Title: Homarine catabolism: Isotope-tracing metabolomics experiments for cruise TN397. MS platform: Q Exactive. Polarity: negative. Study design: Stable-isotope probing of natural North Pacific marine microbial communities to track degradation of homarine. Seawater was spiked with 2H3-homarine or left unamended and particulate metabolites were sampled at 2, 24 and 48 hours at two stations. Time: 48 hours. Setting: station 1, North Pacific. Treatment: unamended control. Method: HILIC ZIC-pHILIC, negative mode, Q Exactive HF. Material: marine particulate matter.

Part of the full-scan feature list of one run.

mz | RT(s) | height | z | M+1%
214.081 | 504 | 1.1e5 | - | -
78.905 | 504 | 8.0e4 | - | -
61.005 | 504 | 7.9e4 | - | -
94.913 | 505 | 1.5e5 | - | -
120.019 | 505 | 7.3e4 | - | -
78.931 | 505 | 6.9e4 | - | -
266.735 | 505 | 1.6e5 | - | -
80.954 | 505 | 1.6e5 | - | -
78.954 | 505 | 1.3e5 | - | -
80.929 | 505 | 8.6e4 | - | -
155.001 | 506 | 1.9e5 | - | -
260.741 | 506 | 1.3e5 | - | -
301.683 | 506 | 8.9e4 | - | -
290.007 | 506 | 7.1e4 | - | -
80.011 | 506 | 5.3e4 | - | -
180.826 | 507 | 1.9e5 | - | -
154.087 | 507 | 5.7e4 | - | -
178.844 | 508 | 4.2e5 | - | -
301.889 | 508 | 2.9e5 | - | -
96.976 | 509 | 4.3e5 | - | -
264.737 | 509 | 4.1e5 | - | -
61.027 | 509 | 1.1e5 | - | -
218.896 | 509 | 1.1e5 | - | -
138.019 | 509 | 8.3e4 | - | -
305.680 | 509 | 6.4e4 | - | -
108.039 | 510 | 7.2e4 | - | -
72.008 | 510 | 7.1e4 | - | -
184.062 | 510 | 5.9e4 | - | -
129.055 | 510 | 5.0e4 | - | -
134.960 | 511 | 4.8e4 | - | -
179.844 | 511 | 4.7e4 | - | -
74.993 | 512 | 4.3e5 | - | -
255.882 | 512 | 8.8e4 | - | -
148.062 | 512 | 4.3e4 | - | -
162.078 | 513 | 6.3e4 | - | -
181.842 | 513 | 5.3e4 | - | -
183.067 | 513 | 4.6e4 | - | -
76.003 | 514 | 7.1e4 | - | -
176.904 | 515 | 1.1e5 | - | -
136.039 | 515 | 9.5e4 | - | -
117.091 | 515 | 6.5e4 | - | -
174.906 | 516 | 1.1e5 | - | -
253.884 | 516 | 7.2e4 | - | -
71.013 | 516 | 6.4e4 | - | -
77.968 | 517 | 6.9e4 | - | -
358.874 | 517 | 6.8e4 | - | -
129.030 | 517 | 4.5e4 | - | -
225.089 | 517 | 3.9e4 | - | -
61.005 | 518 | 9.4e4 | - | -
185.083 | 518 | 8.1e4 | - | -
332.860 | 518 | 7.1e4 | - | -
356.876 | 518 | 6.7e4 | - | -
112.039 | 518 | 6.0e4 | - | -
84.027 | 518 | 4.4e4 | - | -
303.887 | 519 | 1.6e5 | - | -
160.051 | 519 | 8.9e4 | - | -
98.035 | 519 | 8.3e4 | - | -
88.003 | 519 | 8.2e4 | - | -
95.060 | 519 | 5.4e4 | - | -
161.083 | 520 | 6.8e4 | - | -
330.862 | 521 | 8.0e4 | - | -
190.073 | 521 | 6.4e4 | - | -
165.019 | 522 | 7.8e4 | - | -
256.236 | 522 | 6.0e4 | - | -
228.070 | 522 | 4.1e4 | - | -
61.001 | 523 | 2.4e5 | - | -
61.005 | 523 | 7.2e4 | - | -
117.018 | 523 | 4.9e4 | - | -
226.923 | 523 | 4.0e4 | - | -
80.011 | 525 | 5.5e4 | - | -
172.957 | 526 | 1.9e5 | - | -
116.071 | 526 | 1.1e5 | - | -
180.052 | 526 | 1.0e5 | - | -
123.019 | 526 | 5.0e4 | - | -
284.268 | 526 | 4.6e4 | - | -
157.011 | 526 | 4.3e4 | - | -
471.943 | 527 | 6.9e4 | - | -
139.050 | 527 | 6.6e4 | - | -
135.970 | 527 | 6.2e4 | - | -
194.906 | 527 | 5.6e4 | - | -
171.138 | 527 | 5.5e4 | - | -
78.966 | 527 | 5.5e4 | - | -
154.947 | 527 | 5.3e4 | - | -
158.072 | 527 | 4.3e4 | - | -
110.043 | 528 | 8.2e4 | - | -
75.993 | 528 | 7.0e4 | - | -
164.046 | 528 | 5.9e4 | - | -
183.067 | 528 | 5.3e4 | - | -
148.062 | 528 | 5.2e4 | - | -
126.030 | 528 | 5.2e4 | - | -
114.935 | 528 | 4.5e4 | - | -
156.056 | 528 | 3.9e4 | - | -
107.049 | 528 | 3.7e4 | - | -
116.928 | 529 | 1.5e5 | - | -
61.005 | 529 | 6.2e4 | - | -
105.045 | 530 | 3.7e5 | - | -
146.035 | 530 | 8.2e4 | - | -
133.059 | 530 | 7.8e4 | - | -
187.062 | 530 | 7.8e4 | - | -
85.040 | 530 | 7.1e4 | - | -
94.004 | 530 | 7.0e4 | - | -
160.062 | 530 | 6.1e4 | - | -
80.024 | 530 | 3.7e4 | - | -
127.050 | 530 | 6.0e4 | - | -
68.024 | 530 | 4.8e4 | - | -
110.024 | 530 | 3.8e4 | - | -
116.034 | 531 | 4.3e4 | - | -
115.050 | 531 | 4.1e4 | - | -
96.976 | 532 | 3.8e5 | - | -
225.089 | 532 | 6.0e4 | - | -
82.960 | 533 | 5.3e4 | - | -
151.039 | 533 | 4.2e4 | - | -
61.027 | 534 | 8.8e4 | - | -
160.097 | 537 | 8.6e4 | - | -
214.081 | 537 | 7.4e4 | - | -
101.023 | 538 | 1.3e5 | - | -
162.078 | 538 | 7.1e4 | - | -
61.037 | 538 | 6.3e4 | - | -
137.046 | 538 | 6.2e4 | - | -
138.030 | 538 | 6.0e4 | - | -
156.056 | 539 | 4.7e4 | - | -
61.017 | 540 | 3.8e5 | - | -
121.051 | 541 | 4.0e5 | - | -
90.009 | 541 | 2.1e5 | - | -
61.004 | 541 | 8.2e4 | - | -
108.039 | 541 | 6.6e4 | - | -
155.035 | 541 | 4.7e4 | - | -
133.015 | 541 | 7.5e4 | - | -
225.089 | 541 | 7.4e4 | - | -
135.067 | 542 | 1.0e5 | - | -
160.062 | 542 | 8.8e4 | - | -
179.057 | 542 | 6.8e4 | - | -
216.089 | 542 | 5.9e4 | - | -
158.072 | 542 | 5.5e4 | - | -
91.039 | 542 | 4.8e4 | - | -
136.891 | 543 | 2.3e5 | - | -
76.987 | 543 | 2.2e5 | - | -
173.083 | 543 | 1.2e5 | - | -
200.094 | 543 | 7.8e4 | - | -
202.073 | 543 | 7.3e4 | - | -
152.046 | 543 | 7.0e4 | - | -
151.062 | 543 | 6.2e4 | - | -
166.062 | 543 | 6.2e4 | - | -
140.046 | 543 | 6.0e4 | - | -
201.078 | 543 | 4.9e4 | - | -
239.106 | 543 | 3.7e4 | - | -
109.051 | 543 | 3.7e4 | - | -
61.017 | 544 | 4.8e5 | - | -
94.924 | 544 | 1.8e5 | - | -
186.018 | 544 | 7.1e4 | - | -
104.024 | 544 | 6.6e4 | - | -
167.836 | 544 | 4.6e4 | - | -
255.882 | 545 | 4.9e4 | - | -
210.078 | 546 | 7.0e4 | - | -
174.078 | 546 | 6.8e4 | - | -
150.030 | 546 | 4.5e4 | - | -
84.027 | 546 | 4.5e4 | - | -
76.003 | 547 | 7.0e4 | - | -
165.078 | 547 | 6.5e4 | - | -
78.966 | 547 | 3.7e4 | - | -
138.874 | 548 | 8.7e4 | - | -
132.899 | 548 | 5.5e4 | - | -
213.074 | 549 | 7.6e4 | - | -
170.996 | 549 | 7.4e4 | - | -
169.833 | 549 | 6.4e4 | - | -
259.936 | 549 | 4.5e4 | - | -
151.025 | 550 | 3.4e5 | - | -
132.953 | 550 | 1.2e5 | - | -
94.004 | 550 | 5.2e4 | - | -
92.927 | 551 | 3.6e5 | - | -
182.930 | 551 | 1.6e5 | 1 | 22
174.839 | 551 | 6.2e4 | - | -
176.836 | 552 | 4.8e4 | - | -
61.001 | 553 | 2.5e5 | - | -
172.841 | 553 | 4.4e4 | - | -
194.906 | 553 | 3.9e4 | - | -
61.017 | 554 | 3.7e5 | - | -
244.083 | 554 | 1.4e5 | - | -
209.934 | 554 | 9.6e4 | - | -
61.005 | 554 | 6.0e4 | - | -
423.151 | 554 | 4.2e4 | - | -
154.947 | 554 | 4.1e4 | - | -
210.931 | 555 | 4.1e5 | - | -
130.956 | 555 | 2.7e5 | - | -
94.956 | 555 | 7.3e4 | - | -
61.036 | 555 | 7.0e4 | - | -
232.925 | 555 | 5.5e4 | - | -
157.011 | 555 | 3.7e4 | - | -
256.094 | 555 | 3.7e4 | - | -
314.906 | 556 | 4.8e4 | - | -
82.960 | 556 | 4.2e4 | - | -
131.889 | 557 | 1.9e5 | - | -
159.905 | 557 | 1.2e5 | - | -
136.877 | 557 | 8.7e4 | - | -
332.917 | 557 | 5.1e4 | - | -
119.060 | 557 | 4.8e4 | - | -
84.019 | 558 | 1.0e5 | - | -
286.912 | 558 | 9.9e4 | - | -
312.909 | 558 | 8.2e4 | - | -
61.027 | 558 | 7.3e4 | - | -
